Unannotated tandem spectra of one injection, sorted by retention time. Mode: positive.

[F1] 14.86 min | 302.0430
187.0852 37%
210.0629 62%
217.0363 39%
228.0751 42%
235.0212 93%
244.0472 73%
256.0026 49%
258.0679 100%
270.9602 36%
277.0294 60%

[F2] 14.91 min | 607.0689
242.9589 91%
263.9899 55%
296.9616 100%
297.9767 72%
315.0076 46%
316.0188 50%
331.0041 89%
345.0038 45%
489.9861 50%
502.0042 44%

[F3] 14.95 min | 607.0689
111.0463 44%
255.9790 35%
274.9655 37%
314.9897 68%
315.9992 45%
317.0054 93%
330.0020 44%
332.0078 46%
344.9974 100%
506.0145 52%

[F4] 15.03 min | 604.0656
263.9832 17%
268.9739 39%
297.9763 17%
313.9860 100%
317.0013 24%
329.9962 21%
330.0807 19%
341.9976 85%
503.0357 26%
547.0475 18%

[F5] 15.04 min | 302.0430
157.0710 36%
206.0236 62%
213.0434 66%
216.0434 67%
241.0116 70%
243.0460 40%
258.0714 100%
282.9867 52%
285.0437 63%
294.9597 66%

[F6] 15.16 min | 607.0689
256.0016 25%
288.9906 21%
289.9871 82%
317.0032 83%
317.9883 71%
320.0012 100%
344.9976 64%
506.0171 32%
521.0374 25%
607.0637 32%

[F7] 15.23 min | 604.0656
212.0061 10%
285.9814 11%
286.9836 10%
313.9937 100%
316.9933 11%
341.9981 52%
471.0296 14%
501.9857 12%
503.0303 18%
547.0590 14%

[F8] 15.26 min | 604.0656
124.0372 14%
185.1002 36%
266.9681 16%
286.9576 13%
298.9523 13%
314.0001 100%
329.9916 27%
341.9985 92%
499.0453 16%
547.0631 39%

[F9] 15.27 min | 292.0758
130.0534 37%
183.0817 42%
184.0810 30%
186.0438 28%
200.0878 29%
212.0854 100%
213.0876 20%
228.0829 36%
260.0477 22%
277.0465 74%

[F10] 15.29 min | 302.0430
172.0609 75%
185.0640 66%
210.0724 87%
228.0747 67%
244.0577 74%
249.9565 100%
256.9627 70%
258.0638 75%
269.9403 78%
296.9659 84%

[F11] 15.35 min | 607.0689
161.9720 25%
289.9961 52%
317.0023 100%
317.9910 35%
318.9973 43%
319.9998 56%
345.0006 61%
506.0226 38%
521.0406 39%
607.0696 25%

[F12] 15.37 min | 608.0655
228.0050 27%
256.0020 44%
289.9935 70%
317.0037 100%
317.9980 43%
318.9971 53%
320.0054 48%
332.9913 34%
345.0017 35%
521.0473 25%

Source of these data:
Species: Nocardia sp.
Acquired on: 6530A Q-TOF LC/MS
Sample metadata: strain: CC227C; latitude and longitude as deposited: 26.59 N, 102.03 W
Data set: Mexican Actinobacterial Isolates
Keywords: Streptomyces, Nocardia, Natural products
